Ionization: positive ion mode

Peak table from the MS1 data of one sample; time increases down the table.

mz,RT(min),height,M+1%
646.623,16.15,3.3e1,-
182.196,16.15,2.9e1,-
605.585,16.15,2.8e1,-
563.541,16.15,2.6e1,-
520.486,16.15,2.4e1,-
681.720,16.15,1.1e1,-
928.233,16.15,8.1e0,-
585.509,16.15,7.1e0,-
524.520,16.16,4.4e1,41
319.302,16.16,3.3e1,-
649.641,16.16,2.6e1,-
113.964,16.16,2.2e1,-
391.282,16.16,1.7e1,-
513.522,16.16,1.2e1,-
742.697,16.16,7.1e0,-
610.625,16.17,4.2e1,-
534.505,16.17,2.8e1,-
682.665,16.17,1.8e1,-
140.963,16.17,1.4e1,-
705.702,16.17,1.3e1,-
617.590,16.18,2.4e1,-
605.570,16.18,2.3e1,-
484.497,16.18,2.1e1,-
671.636,16.18,1.7e1,-
730.711,16.18,1.3e1,-
597.489,16.18,8.3e0,-
648.634,16.19,3.6e1,-
561.522,16.19,1.7e1,-
171.155,16.19,1.1e1,-
662.671,16.19,4.3e1,-
510.508,16.19,3.2e1,-
556.587,16.19,2.1e1,-
673.657,16.19,1.6e1,-
157.089,16.19,8.1e0,-
304.895,16.19,4.7e0,-
548.515,16.20,3.8e1,-
560.528,16.20,3.1e1,-
579.577,16.20,3.0e1,-
141.002,16.20,2.2e1,-
661.642,16.20,2.1e1,-
698.648,16.20,1.7e1,-
667.691,16.20,1.4e1,-
732.727,16.20,1.3e1,-
101.510,16.20,8.1e0,-
607.603,16.21,3.4e1,-
110.021,16.21,3.4e1,-
113.018,16.21,2.0e1,-
105.956,16.21,1.1e1,-
449.372,16.21,7.2e0,-
596.623,16.22,4.3e1,-
624.645,16.22,3.5e1,-
569.591,16.22,3.1e1,-
562.527,16.23,4.0e1,-
555.564,16.23,2.7e1,-
663.653,16.23,2.1e1,-
100.015,16.23,1.5e1,-
540.541,16.24,4.4e1,-
565.559,16.24,3.1e1,-
574.536,16.24,2.7e1,-
170.101,16.24,1.4e1,-
760.759,16.24,7.2e0,-
170.989,16.24,7.1e0,-
563.533,16.24,2.4e1,-
186.987,16.25,2.5e1,-
690.670,16.25,2.3e1,-
142.989,16.25,1.4e1,-
229.147,16.25,1.4e1,-
102.094,16.25,1.2e1,-
110.523,16.25,9.1e0,-
406.340,16.26,2.4e1,-
684.639,16.26,1.7e1,-
524.518,16.27,3.7e1,-
577.553,16.27,2.2e1,-
443.333,16.27,1.6e1,-
183.968,16.27,8.2e0,-
593.580,16.28,3.4e1,-
588.548,16.28,2.9e1,-
645.602,16.28,2.2e1,-
537.521,16.28,2.0e1,-
526.419,16.28,1.4e1,-
158.967,16.28,8.1e0,-
282.217,16.29,5.1e0,-
618.593,16.30,4.5e1,51
526.535,16.30,3.4e1,-
652.654,16.30,2.6e1,-
633.608,16.30,2.2e1,-
339.353,16.30,1.7e1,-
585.522,16.30,1.1e1,-
551.530,16.30,2.1e1,-
556.594,16.30,2.1e1,-
715.187,16.30,1.6e1,-
494.817,16.30,1.3e1,-
486.502,16.30,1.3e1,-
284.927,16.30,1.3e1,-
471.350,16.30,6.1e0,-
243.891,16.31,3.2e1,-
496.492,16.31,2.6e1,-
628.573,16.31,2.3e1,-
601.545,16.31,1.6e1,-
694.705,16.31,1.3e1,-
500.508,16.31,1.2e1,-
928.236,16.31,1.1e1,-
676.681,16.32,3.4e1,-
621.611,16.32,3.2e1,-
660.638,16.32,3.2e1,-
484.494,16.32,2.1e1,-
586.523,16.32,1.7e1,-
533.481,16.32,1.5e1,-
480.457,16.32,1.4e1,-
147.939,16.32,1.3e1,-
301.152,16.32,1.1e1,-
149.933,16.32,7.1e0,-
632.613,16.33,4.5e1,-
588.556,16.33,3.3e1,-
510.498,16.33,3.1e1,-
595.590,16.33,2.7e1,-
522.501,16.33,2.7e1,-
673.657,16.33,1.9e1,-
149.027,16.33,1.5e1,-
593.592,16.34,3.8e1,-
103.959,16.34,2.7e1,-
142.096,16.34,6.1e0,-
173.079,16.34,5.7e0,-
536.518,16.35,3.5e1,-
453.790,16.35,2.2e1,-
142.995,16.35,1.3e1,-
507.478,16.35,1.2e1,-
452.417,16.35,5.1e0,-
184.993,16.35,4.3e1,-
540.559,16.35,3.5e1,-
656.620,16.35,1.6e1,-
105.958,16.35,1.3e1,-
543.447,16.35,7.3e0,-
747.741,16.35,6.1e0,-
650.657,16.36,3.8e1,-
143.962,16.36,3.2e1,-
638.648,16.36,2.6e1,-
565.541,16.36,2.3e1,-
105.962,16.36,1.1e1,-
393.297,16.36,7.1e0,-
610.620,16.37,3.3e1,-
664.676,16.37,3.2e1,-
652.673,16.37,3.1e1,-
637.647,16.37,2.1e1,-
553.551,16.37,2.0e1,-
584.616,16.37,1.9e1,-
666.693,16.37,1.8e1,-
511.509,16.37,1.8e1,-
630.600,16.38,3.0e1,-
624.651,16.38,2.9e1,-
570.595,16.38,2.8e1,-
674.655,16.38,2.5e1,-
661.638,16.38,2.0e1,-
561.520,16.38,1.8e1,-
542.571,16.38,1.7e1,-
640.221,16.38,1.1e1,100
157.099,16.38,7.3e0,-
636.632,16.39,4.3e1,-
581.584,16.39,3.3e1,-
662.663,16.39,3.2e1,-
658.635,16.39,2.5e1,-
672.639,16.39,2.5e1,-
520.489,16.39,2.2e1,-
407.345,16.39,1.0e1,-
693.719,16.39,8.8e0,-
574.530,16.40,2.5e1,-
508.478,16.40,2.2e1,-
688.687,16.40,2.2e1,-
560.506,16.40,1.8e1,-
663.478,16.40,1.6e1,-
625.642,16.40,1.5e1,-
513.519,16.40,1.3e1,-
122.098,16.40,6.1e0,-
562.536,16.41,4.5e1,-
602.569,16.41,3.3e1,-
624.208,16.41,3.1e1,-
498.505,16.41,2.3e1,-
649.656,16.41,2.3e1,-
241.888,16.41,2.1e1,-
186.982,16.41,1.8e1,-
698.681,16.41,1.6e1,-
139.991,16.41,3.8e1,-
540.552,16.41,3.6e1,-
567.572,16.41,3.4e1,-
391.292,16.41,1.7e1,-
517.466,16.41,1.1e1,-
608.607,16.42,4.5e1,-
588.549,16.42,3.7e1,49
664.664,16.42,2.9e1,-
215.132,16.42,1.6e1,-
654.592,16.42,1.4e1,-
273.174,16.43,2.9e1,-
577.546,16.43,2.2e1,-
692.709,16.43,1.9e1,-
625.204,16.43,1.8e1,-
339.346,16.43,1.7e1,-
612.534,16.43,1.6e1,-
584.505,16.43,1.0e1,-
142.095,16.43,9.1e0,-
645.606,16.44,2.3e1,-
